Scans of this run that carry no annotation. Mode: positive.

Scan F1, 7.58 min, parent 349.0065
95.0874 7
97.1010 6
107.0843 6
109.0975 6
129.0851 6
135.1190 6
135.1352 7
149.1348 8
155.1017 5
160.1363 6
179.1463 8
179.1825 7
183.0255 8
195.1419 8
196.8275 6
197.1516 6
212.2026 16
226.1791 6
265.2212 5
278.1450 7
293.2478 6
303.1800 6
307.3002 6
317.2793 10
335.2937 100
339.8721 6
347.1273 12
347.2597 8

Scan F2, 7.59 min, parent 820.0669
136.0482 31
182.0896 31
226.1490 31
226.9563 31
295.1524 35
311.1743 35
352.9096 33
374.3022 100
423.1986 31
425.1825 36
438.1946 31
452.2116 50
453.2104 36
456.2117 56
466.5303 59
470.2224 47
474.2804 31
474.4222 31
484.2740 35
495.3382 31
569.2852 32
635.4010 35
721.3967 53
750.9980 32
756.1828 34
816.4501 88
817.4575 95
818.4633 64

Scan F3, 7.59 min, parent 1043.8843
292.9137 57
313.1751 68
338.2045 97
374.2984 92
421.1867 77
432.1958 57
455.3280 57
481.2437 65
521.3529 68
522.1757 66
542.0674 58
564.2108 75
567.1409 74
628.1526 58
635.2856 57
713.3157 89
758.3954 69
851.3854 66
882.0156 77
933.4390 100
934.4523 68
937.4084 60
940.4882 71
945.3423 65
984.2670 62
984.6277 66
997.2139 58
1041.3823 66

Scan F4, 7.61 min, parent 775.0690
226.9637 30
234.1057 24
277.0902 30
278.2907 27
295.1112 20
323.2036 31
325.2176 20
341.2012 20
409.2034 23
446.2304 36
479.3112 22
528.3148 21
538.2327 26
562.0617 21
565.3290 32
633.2704 21
641.1125 21
654.3273 26
662.3748 100
663.3799 77
664.3904 40
665.3852 32
665.6757 24
766.2804 23
771.4702 38
772.4950 42
773.4038 22
773.4717 40

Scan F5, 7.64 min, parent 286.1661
164.0407 51
191.0557 30
207.2109 48
210.1174 51
233.0213 40
267.1302 46
267.1562 54
268.3025 43
276.9513 58
284.2939 100
284.3261 47

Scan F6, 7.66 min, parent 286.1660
112.1177 61
147.0856 49
181.0276 47
195.0668 82
229.0821 47
243.1795 53
257.2821 47
267.0880 54
268.3058 61
284.3283 100

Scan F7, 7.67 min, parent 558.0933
140.0514 80
204.1511 73
231.2141 80
278.2279 56
288.9184 89
292.1921 66
301.1436 86
305.1339 61
313.1576 60
328.2648 61
347.0976 71
356.9140 73
358.1860 66
363.2738 69
411.2554 69
428.2872 97
432.2828 70
436.2976 56
442.2862 100
443.2843 53
447.3286 67
466.8536 63
474.1796 61
488.3734 56
492.1764 63
497.3780 66
538.3669 54
549.1196 83

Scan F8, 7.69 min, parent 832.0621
146.9746 54
174.0852 62
192.9406 48
207.1163 49
215.1816 58
249.0115 73
332.1345 44
342.0880 54
371.3102 46
408.2702 54
414.1665 42
421.2889 42
450.3054 56
452.2186 74
466.1917 46
466.3421 48
469.9420 43
470.2348 42
470.8657 54
484.2730 43
490.2400 44
492.8919 47
554.2663 47
634.3281 49
708.3527 100
757.4518 73
830.4747 81
830.5280 71

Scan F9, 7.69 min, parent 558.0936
173.1228 27
221.1341 21
226.9728 25
256.2625 66
257.2685 75
272.1860 25
301.1456 24
315.2283 27
336.2361 27
346.1824 22
369.2995 21
374.1920 30
407.2856 26
409.2278 23
410.2690 22
423.2356 23
427.2740 24
428.2730 23
442.2913 29
448.3605 22
461.3101 25
471.1810 23
475.3353 22
508.2984 22
555.3051 100
556.1749 27
556.2501 26
556.3091 68

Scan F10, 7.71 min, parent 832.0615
153.0954 48
161.0061 62
238.9491 42
272.1693 45
298.2237 40
299.1661 49
304.9146 50
315.2846 45
325.2677 44
331.1483 43
362.9435 48
369.2946 86
370.3064 93
401.2230 41
452.2147 63
453.2093 49
482.2393 42
487.2930 57
492.3260 42
609.4880 40
633.4155 42
654.9636 42
697.7367 42
708.3540 100
757.4482 87
827.6888 42
830.3264 42
830.4619 72

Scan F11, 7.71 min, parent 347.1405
87.9509 12
97.1019 41
98.9748 12
111.1162 58
113.1364 11
125.1341 31
138.0097 10
139.1493 21
153.1623 28
168.1882 8
193.1367 9
195.1500 9
223.2415 15
225.2549 14
241.2497 28
242.2560 9
255.2697 23
283.1289 8
309.2217 10
313.2770 8
315.2917 100
315.3376 10
316.2903 21
328.6541 10
328.7407 9
344.7757 33
345.1460 9
345.2847 20

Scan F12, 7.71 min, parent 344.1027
97.1030 23
98.9768 7
109.1015 8
111.1160 25
139.1486 26
149.1102 7
153.1664 15
155.1808 7
167.1754 14
175.9887 7
193.1347 30
194.1365 9
202.1436 25
211.1429 13
211.7677 9
223.2368 7
241.2550 15
255.2698 12
279.2045 7
282.9113 8
302.1512 7
315.2908 100
315.3411 7
320.7573 8
322.2621 23
322.7708 14
327.1964 13
342.2349 10

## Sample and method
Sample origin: Cyanobacteria
MS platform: maXis
Preparation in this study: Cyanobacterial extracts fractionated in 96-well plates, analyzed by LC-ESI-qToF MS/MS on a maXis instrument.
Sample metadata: method: LC-ESI-qToF MS/MS, maXis
Dataset: Cyanobacteria
Accession: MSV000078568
